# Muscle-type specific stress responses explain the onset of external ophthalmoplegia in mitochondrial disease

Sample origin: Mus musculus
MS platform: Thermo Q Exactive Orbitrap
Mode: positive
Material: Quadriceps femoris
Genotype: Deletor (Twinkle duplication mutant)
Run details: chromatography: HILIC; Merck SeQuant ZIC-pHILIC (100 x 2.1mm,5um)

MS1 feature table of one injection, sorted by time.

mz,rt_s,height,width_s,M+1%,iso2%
112.039,279,4.1e5,8,-,-
99.055,279,3.1e5,13,-,-
205.118,279,2.1e5,22,-,-
124.112,280,1.3e6,7,-,-
144.066,280,5.1e5,29,-,-
225.132,280,1.9e5,33,-,-
240.142,281,1.6e5,59,-,-
139.050,282,2.0e6,6,-,-
74.097,284,2.6e6,4,-,-
184.170,284,1.1e6,30,14,-
207.113,284,5.7e5,16,15,-
72.081,284,4.4e5,14,-,-
165.095,284,2.6e5,25,-,-
149.092,284,2.4e5,13,-,-
281.295,284,1.7e5,42,-,-
124.112,285,1.9e6,8,9,-
239.139,285,1.0e6,76,-,-
317.100,285,7.1e5,14,13,-
339.082,285,4.2e5,14,-,-
258.109,285,3.5e5,15,11,-
142.086,286,2.2e5,20,-,-
342.239,288,1.6e6,30,18,-
139.050,289,2.7e6,7,7,-
305.190,289,2.3e5,15,-,-
302.196,289,1.8e5,14,-,-
126.055,289,1.5e5,21,-,-
242.114,291,2.9e6,21,-,-
187.058,291,1.6e6,22,-,-
182.103,291,1.4e6,23,7,-
165.076,291,1.4e6,21,7,-
173.129,291,7.9e5,23,9,-
139.043,291,6.6e5,12,-,-
269.125,291,4.3e5,21,-,-
147.065,291,3.7e5,19,-,-
178.053,291,2.6e5,16,-,-
127.069,291,2.1e5,4,-,-
136.056,291,1.9e5,6,-,-
176.092,291,1.8e5,13,-,-
256.059,291,1.7e5,70,-,-
207.133,291,1.6e5,8,-,-
200.165,291,1.5e5,16,-,-
173.092,291,1.5e5,18,-,-
211.997,292,3.1e5,21,-,-
251.989,292,2.1e5,13,-,-
119.070,292,1.7e5,19,-,-
264.096,292,1.7e5,16,-,-
104.071,293,2.1e6,14,6,-
126.066,293,1.0e6,13,-,-
62.983,293,2.1e5,7,-,-
100.112,293,2.0e5,15,-,-
117.102,293,1.6e5,19,-,-
137.059,294,4.7e5,12,-,-
155.082,294,2.1e5,13,-,-
216.233,294,2.0e5,14,-,-
136.048,295,8.8e5,4,-,-
228.233,295,3.0e5,49,-,-
243.117,295,2.7e5,22,-,-
136.056,295,2.3e5,7,-,-
218.211,295,2.1e5,5,-,-
229.136,295,1.6e5,20,-,-
96.044,296,4.0e5,13,-,-
137.069,296,2.0e5,8,-,-
115.087,298,3.1e5,12,-,-
218.127,298,2.3e5,11,-,-
186.076,298,1.6e5,8,-,-
138.055,298,1.6e5,16,-,-
192.069,299,8.1e5,15,-,-
72.081,299,4.5e5,5,-,-
125.071,299,2.7e5,16,-,-
128.959,299,2.4e5,16,-,-
219.137,299,2.0e5,7,-,-
159.065,299,1.9e5,13,-,-
355.172,299,1.6e5,5,-,-
146.118,300,1.6e6,19,-,-
163.133,300,2.9e5,98,-,-
281.259,300,1.8e5,14,-,-
86.071,301,7.9e5,5,-,-
111.092,301,4.5e5,12,-,-
78.956,301,2.0e5,15,-,-
85.028,302,2.0e5,12,-,-
214.051,302,1.5e5,10,-,-
57.288,303,4.4e5,8,-,-
57.034,303,1.8e5,16,-,-
409.977,305,3.2e5,8,-,-
218.129,305,2.7e5,12,-,-
114.061,306,1.5e6,15,15,-
303.987,306,8.8e5,14,-,-
72.081,306,8.6e5,9,-,-
325.995,306,6.8e5,13,-,-
229.177,306,5.2e5,15,-,-
74.071,306,3.7e5,12,-,-
325.154,306,3.1e5,15,-,-
114.070,307,2.3e6,17,-,-
86.071,307,1.6e6,15,-,-
114.098,307,7.9e5,22,-,-
114.057,307,4.4e5,10,-,-
152.022,307,3.3e5,6,-,-
431.959,307,2.7e5,13,-,-
70.065,308,7.4e5,10,-,-
229.250,308,6.6e5,22,-,-
229.180,308,3.1e5,9,-,-
352.198,308,2.2e5,14,-,-
99.043,308,1.6e5,13,-,-
228.122,309,2.6e6,13,-,-
242.012,309,2.4e6,14,-,-
263.995,309,2.1e6,13,-,-
293.071,309,1.1e6,9,-,-
229.246,309,1.0e6,21,-,-
242.158,309,9.2e5,72,-,-
355.071,309,6.9e5,9,-,-
177.075,309,6.5e5,8,-,-
143.082,309,3.7e5,16,-,-
369.958,309,3.7e5,14,-,-
291.129,309,2.6e5,15,-,-
90.091,309,2.2e5,17,-,-
55.018,309,2.1e5,9,-,-
56.780,309,1.9e5,10,-,-
91.687,309,1.5e5,26,-,-
271.089,310,2.6e6,10,-,-
229.170,310,1.5e6,21,-,-
347.977,310,5.8e5,15,-,-
58.065,310,2.5e5,20,-,-
130.958,310,2.0e5,12,-,-
114.099,312,1.3e6,7,-,-
57.288,312,6.2e5,9,-,-
212.033,312,1.7e5,15,-,-
144.175,313,2.3e6,19,9,-
251.137,313,1.1e6,15,-,-
198.023,313,9.5e5,16,-,-
70.065,313,7.7e5,9,-,-
199.057,313,6.7e5,16,-,-
318.191,313,5.0e5,26,-,-
59.073,313,3.4e5,20,-,-
229.525,313,2.8e5,6,-,-
229.431,313,2.8e5,6,-,-
228.877,313,2.3e5,10,-,-
58.065,314,6.9e5,23,-,-
114.032,314,6.1e5,13,-,-
137.046,314,5.4e5,23,-,-
114.054,314,4.8e5,15,-,-
114.075,314,4.7e5,16,-,-
114.081,314,3.7e5,17,-,-
114.164,314,2.4e5,19,-,-
59.072,314,2.2e5,21,-,-
155.093,314,2.1e5,16,-,-
114.073,315,7.4e5,21,-,-
95.060,315,2.2e5,13,-,-
229.164,316,2.8e6,16,-,-
72.081,316,8.1e5,9,-,-
142.086,316,6.0e5,24,-,-
57.288,316,4.6e5,8,-,-
345.091,316,3.8e5,10,-,-
115.073,316,3.5e5,9,-,-
274.936,316,2.8e5,13,-,-
384.296,316,1.7e5,24,-,-
360.195,317,1.1e6,24,17,-
323.109,317,3.6e5,12,-,-
340.882,317,3.3e5,7,-,-
209.154,317,2.2e5,10,-,-
141.066,318,7.5e5,36,-,-
166.073,320,1.0e6,13,-,-
276.181,320,4.7e5,19,-,-
277.126,320,1.8e5,9,-,-
172.116,321,2.6e5,49,-,-
227.029,321,1.9e5,23,-,-
198.043,321,1.7e5,23,-,-
181.053,321,1.6e5,9,-,-
125.071,321,1.5e5,15,-,-
232.154,322,6.3e5,16,-,-
193.144,322,4.2e5,140,-,-
144.982,322,3.5e5,49,-,-
242.007,322,3.3e5,22,-,-
325.154,322,2.6e5,6,-,-
215.126,322,1.7e5,17,-,-
202.015,322,1.5e5,17,-,-
170.118,322,1.4e5,6,-,-
103.054,323,9.1e5,6,-,-
130.086,323,8.6e5,15,-,-
378.015,323,4.0e5,16,-,-
421.979,323,3.0e5,15,-,-
144.066,323,2.6e5,20,-,-
206.040,323,2.3e5,35,-,-
186.185,323,1.6e5,26,-,-
132.066,323,1.5e5,16,-,-
481.093,324,2.8e5,15,-,-
286.140,324,2.7e5,14,-,-
189.074,325,1.8e6,13,7,-
316.015,325,1.6e6,19,15,-
194.085,325,1.3e6,17,-,-
162.076,325,6.2e5,17,-,-
180.033,325,4.7e5,35,-,-
404.218,325,3.2e5,8,-,-
269.125,325,2.5e5,14,-,-
327.008,325,2.1e5,10,-,-
332.170,325,1.8e5,9,-,-
121.078,325,1.8e5,5,-,-
258.145,325,1.5e5,13,-,-
104.071,327,2.2e6,20,6,-
397.111,327,1.5e6,13,18,-
200.237,327,1.4e6,26,-,-
119.071,327,7.6e5,5,-,-
356.007,327,6.6e5,19,10,-
399.997,327,4.5e5,16,-,-
91.054,327,3.5e5,12,-,-
188.068,327,2.8e5,13,-,-
503.075,327,2.5e5,10,-,-
232.129,327,2.4e5,13,-,-
188.165,327,2.1e5,21,-,-
151.097,327,1.9e5,43,-,-
329.005,327,1.8e5,17,-,-
226.024,327,1.8e5,22,-,-
240.143,327,1.6e5,12,-,-
400.177,327,1.5e5,9,-,-
377.174,327,1.5e5,5,-,-
193.134,327,1.5e5,35,-,-
103.054,328,1.5e6,12,10,-
131.049,328,1.1e6,14,13,-
149.060,328,1.0e6,13,14,-
252.125,328,1.0e6,31,-,-
167.084,328,8.2e5,15,-,-
118.065,328,7.2e5,14,-,-
190.086,328,6.9e5,19,-,-
190.108,328,6.5e5,47,16,-
166.143,328,5.3e5,7,-,-
166.098,328,3.1e5,12,-,-
437.104,328,3.0e5,13,-,-
226.082,328,3.0e5,9,-,-
120.086,328,2.3e5,13,-,-
203.184,328,2.3e5,33,-,-
184.118,328,2.0e5,10,-,-
251.077,328,1.9e5,16,-,-
166.080,329,1.4e6,16,-,-
166.081,329,1.4e6,7,-,-
166.096,329,6.6e5,16,-,-
166.029,329,4.2e5,12,-,-
93.070,329,3.8e5,15,-,-
186.093,329,3.1e5,27,-,-
107.049,329,2.3e5,13,-,-
246.134,329,2.3e5,20,-,-
331.209,329,1.6e5,26,-,-
446.219,330,1.6e6,9,23,-
454.120,330,1.3e6,13,19,-
211.054,330,9.9e5,19,-,-
207.113,330,4.7e5,17,-,-
445.223,330,4.5e5,9,-,-
126.066,330,3.5e5,13,-,-
302.160,330,3.2e5,17,-,-
310.176,330,2.8e5,48,-,-
248.064,330,2.4e5,10,-,-
77.039,330,2.0e5,14,-,-
560.084,330,1.8e5,10,-,-
236.073,330,1.5e5,14,-,-
281.140,331,3.0e6,23,-,-
298.167,331,1.9e6,23,13,-
166.092,331,1.0e6,19,-,-
476.102,331,6.6e5,12,21,-
144.081,331,3.7e5,17,-,-
251.129,331,3.0e5,16,-,-
113.035,331,2.1e5,9,-,-
166.108,331,2.0e5,15,-,-
201.241,331,1.9e5,26,-,-
234.077,332,2.8e6,17,-,-
297.171,332,4.4e5,26,-,-
166.030,332,3.7e5,15,-,-
263.130,332,3.5e5,22,-,-
166.144,332,3.4e5,9,-,-
250.051,332,2.9e5,16,-,-
216.067,332,2.5e5,16,-,-
266.017,332,2.0e5,19,-,-
257.080,332,1.7e5,24,-,-
245.077,334,2.7e5,16,-,-
166.100,334,2.5e5,14,-,-
478.147,334,2.0e5,9,-,-
311.023,335,1.4e6,17,15,-
280.144,335,7.6e5,20,-,-
301.140,335,2.8e5,23,-,-
245.119,335,1.5e5,19,-,-
302.126,336,1.9e6,16,-,-
368.106,336,5.1e5,15,27,-
319.096,336,3.0e5,15,-,-
329.033,336,2.5e5,20,-,-
351.041,336,2.5e5,19,-,-
235.080,336,2.2e5,17,-,-
229.249,336,1.7e5,38,-,-
137.075,336,1.6e5,5,-,-
373.023,337,4.3e5,16,-,-
261.121,337,4.1e5,26,-,-
447.182,337,2.3e5,16,-,-
192.160,337,2.0e5,17,-,-
305.015,337,1.8e5,16,-,-
295.137,338,6.1e5,14,-,-
200.090,338,2.9e5,15,-,-
395.005,338,2.2e5,21,-,-
457.005,338,2.0e5,20,-,-
83.049,339,1.0e6,18,-,-
259.096,339,4.2e5,18,-,-
321.192,339,3.4e5,29,25,-
265.027,339,2.9e5,14,-,-
253.227,339,2.0e5,22,-,-
181.045,341,3.3e5,15,-,-
70.065,341,2.1e5,13,-,-
157.097,341,1.9e5,23,-,-
171.113,342,2.8e6,55,-,-
227.139,342,9.8e5,48,-,-
160.097,342,9.4e5,22,-,-
72.081,342,3.8e5,21,-,-
282.144,342,3.2e5,22,-,-
139.098,342,2.7e5,12,-,-
253.144,342,1.6e5,18,-,-
104.071,343,3.0e6,8,-,-
101.060,343,1.9e6,18,6,-
71.049,343,1.6e6,19,-,-
138.084,343,1.3e6,18,15,-
138.066,343,3.8e5,9,-,-
98.097,343,3.5e5,11,-,-
237.114,343,3.4e5,20,-,-
89.060,343,3.1e5,21,-,-
112.076,343,2.6e5,16,-,-
182.118,343,2.0e5,40,-,-
65.019,343,1.9e5,65,-,-
191.085,345,2.5e5,14,-,-
254.141,346,6.1e5,19,-,-
326.198,346,1.7e5,13,-,-
175.002,348,1.1e6,5,-,-
187.058,348,4.6e5,14,-,-
165.076,348,3.3e5,16,-,-
264.096,348,2.7e5,30,-,-
340.882,349,2.2e5,15,-,-
274.910,350,6.1e5,17,-,-
380.901,350,1.7e5,10,-,-
239.139,351,1.1e6,45,-,-
74.071,351,3.8e5,5,-,-
72.081,351,3.8e5,8,-,-
200.128,351,3.1e5,23,-,-
156.985,351,2.6e5,27,-,-
225.132,351,1.9e5,23,-,-
286.078,351,1.4e5,17,-,-
290.884,351,1.4e5,9,-,-
88.076,352,7.9e5,16,-,-
298.097,352,2.3e5,43,-,-
149.024,352,1.5e5,12,-,-
198.124,352,1.4e5,14,-,-
318.900,353,2.8e5,15,-,-
262.180,353,2.6e5,15,-,-
146.926,353,1.5e5,6,-,-
85.028,355,4.1e5,7,-,-
184.920,355,3.9e5,29,-,-
250.892,355,3.5e5,12,-,-
70.065,355,2.3e5,16,-,-
159.020,355,1.6e5,6,-,-
116.107,356,4.8e5,12,-,-
137.036,356,3.9e5,12,-,-
250.105,356,3.1e5,13,-,-
308.956,356,2.3e5,17,-,-
370.956,356,1.6e5,16,-,-
177.000,357,5.8e5,17,-,-
201.052,357,3.6e5,30,-,-
201.123,357,2.3e5,17,-,-
188.201,357,2.1e5,19,-,-
183.102,357,1.6e5,8,-,-
104.071,358,2.4e6,19,-,-
240.109,358,1.2e6,10,-,-
59.061,358,1.1e6,47,-,-
81.045,358,9.9e5,107,-,-
329.227,358,7.1e5,27,-,-
264.992,358,4.0e5,16,-,-
159.021,358,3.2e5,8,-,-
119.090,358,2.2e5,30,-,-
90.091,358,1.9e5,15,-,-
123.040,358,1.6e5,17,-,-
89.071,358,1.5e5,13,-,-
61.040,359,2.9e6,5,-,-
200.055,359,1.4e6,16,12,-
182.104,359,1.0e6,12,-,-
154.072,359,5.7e5,10,-,-
178.072,359,5.2e5,14,-,-
135.003,359,2.8e5,30,-,-
145.099,359,2.5e5,13,-,-
223.034,359,2.3e5,28,-,-
124.087,359,1.6e5,12,-,-
137.039,360,1.3e6,14,-,-
137.004,360,1.0e6,12,-,-
265.130,360,8.4e5,10,-,-
119.035,360,7.9e5,9,-,-
160.025,360,6.8e5,16,-,-
137.087,360,5.3e5,12,-,-
364.137,360,4.9e5,8,-,-
148.097,360,3.1e5,13,-,-
129.102,360,2.1e5,13,-,-
126.055,360,1.9e5,19,-,-
132.077,360,1.7e5,19,-,-
112.051,362,1.3e6,8,-,-
156.138,362,1.3e6,15,-,-
204.113,362,1.2e6,13,-,-
311.040,362,7.6e5,15,-,-
286.974,362,6.0e5,15,-,-
339.030,362,5.5e5,12,-,-
70.065,362,2.6e5,8,-,-
213.123,362,2.5e5,12,-,-
182.007,362,2.4e5,13,-,-
